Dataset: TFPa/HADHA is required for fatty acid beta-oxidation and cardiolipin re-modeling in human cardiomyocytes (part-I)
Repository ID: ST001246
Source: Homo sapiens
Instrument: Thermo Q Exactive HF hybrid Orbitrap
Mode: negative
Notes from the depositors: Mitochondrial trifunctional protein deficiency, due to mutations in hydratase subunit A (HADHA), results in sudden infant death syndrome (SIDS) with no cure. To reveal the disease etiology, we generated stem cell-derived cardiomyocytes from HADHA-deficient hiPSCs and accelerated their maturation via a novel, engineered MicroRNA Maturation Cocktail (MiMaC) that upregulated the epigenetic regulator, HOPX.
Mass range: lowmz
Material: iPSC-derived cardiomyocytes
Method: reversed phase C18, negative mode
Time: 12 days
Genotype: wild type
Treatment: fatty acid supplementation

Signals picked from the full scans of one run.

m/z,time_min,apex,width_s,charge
212.1340,6.24,6.1e5,2,-
137.0345,6.24,1.1e5,7,-
212.0591,6.25,4.0e5,119,-
116.0242,6.25,2.2e5,155,-
889.7032,6.25,1.9e5,5,1
626.5290,6.25,1.5e5,4,-
212.0523,6.25,1.3e5,3,-
636.5582,6.25,1.1e5,4,1
875.6874,6.25,1.1e5,3,-
119.9458,6.25,2.0e5,5,-
653.5501,6.25,1.5e5,4,-
121.9428,6.25,1.2e5,3,-
143.9904,6.25,1.1e5,3,-
127.0001,6.26,1.0e6,2,-
131.0351,6.26,1.1e5,5,-
116.9273,6.27,9.0e5,3,-
650.5735,6.27,1.5e5,3,1
755.5796,6.28,1.4e5,4,-
116.9196,6.29,1.8e5,20,-
212.9274,6.29,1.6e5,2,-
123.0552,6.29,1.3e5,8,-
795.5752,6.29,1.2e5,3,-
493.3604,6.29,1.4e5,5,-
816.6148,6.29,1.1e5,3,-
159.9746,6.30,8.3e5,19,-
677.5370,6.30,4.8e5,4,1
663.5212,6.30,2.8e5,4,1
208.3533,6.30,1.4e5,7,-
345.1373,6.30,1.2e5,6,-
928.5686,6.30,1.0e5,5,1
860.5802,6.31,7.3e5,5,1
846.5648,6.31,3.4e5,5,1
134.8935,6.31,3.2e5,3,-
836.5356,6.31,3.0e5,6,1
863.5551,6.31,2.4e5,5,1
473.2827,6.31,1.2e5,6,-
255.0725,6.31,1.1e5,5,-
116.9332,6.32,1.3e5,3,-
144.0193,6.32,1.1e5,2,-
212.9256,6.32,2.2e5,3,-
211.2294,6.32,2.2e5,3,-
212.0557,6.32,1.9e5,2,-
830.6296,6.32,1.6e5,5,1
208.3510,6.32,1.5e5,7,-
294.1795,6.33,1.1e5,5,-
215.8967,6.34,1.4e5,20,-
212.0214,6.35,5.2e5,14,-
806.6297,6.36,4.0e5,3,1
792.6140,6.36,1.9e5,3,1
389.2911,6.36,1.2e5,3,-
1192.7967,6.36,1.1e5,2,1
834.5652,6.36,1.1e5,3,-
898.6553,6.37,1.1e5,3,1
114.9350,6.38,2.3e5,29,-
116.9713,6.38,1.2e5,5,-
116.9273,6.39,8.9e5,3,-
146.9649,6.39,8.8e5,17,-
723.5358,6.39,1.2e5,3,-
119.9458,6.40,2.5e5,8,-
117.9275,6.40,1.3e5,10,-
159.9780,6.40,2.7e5,20,-
158.9381,6.40,2.0e5,9,-
609.5584,6.40,1.5e5,6,-
529.4628,6.41,7.6e5,4,1
156.9800,6.41,3.9e5,26,-
663.5212,6.41,1.1e5,4,-
212.9258,6.42,1.8e5,6,-
188.9709,6.42,1.1e5,5,-
160.9729,6.43,2.1e5,26,-
220.0197,6.43,1.8e5,11,-
784.5487,6.43,1.7e5,4,-
481.3309,6.43,1.6e5,8,-
156.0557,6.43,1.5e5,61,-
760.5038,6.43,1.3e5,2,-
160.9786,6.43,1.0e5,3,-
116.9273,6.43,9.5e5,6,-
101.9325,6.43,7.3e5,21,1
243.9531,6.43,2.1e5,7,-
107.0238,6.43,1.8e5,48,-
134.8935,6.43,1.8e5,3,-
395.2657,6.43,1.5e5,16,-
508.3496,6.43,1.5e5,4,1
493.3587,6.43,1.4e5,2,-
282.2521,6.43,1.1e5,5,-
838.5578,6.43,1.1e5,4,-
786.5204,6.44,2.3e5,6,1
102.9307,6.44,1.8e5,21,-
813.5406,6.46,1.7e5,5,1
212.0838,6.47,9.8e5,28,-
796.5486,6.47,2.1e5,6,1
212.0966,6.47,1.6e5,13,-
212.0557,6.48,2.1e5,8,-
810.5648,6.48,4.0e5,6,1
423.4209,6.48,1.4e5,5,-
107.0238,6.49,1.8e5,28,-
878.5916,6.49,1.2e5,4,-
134.0348,6.50,2.2e5,9,-
208.3499,6.50,1.4e5,6,-
212.1342,6.51,5.7e5,7,1
779.5799,6.51,2.8e5,5,-
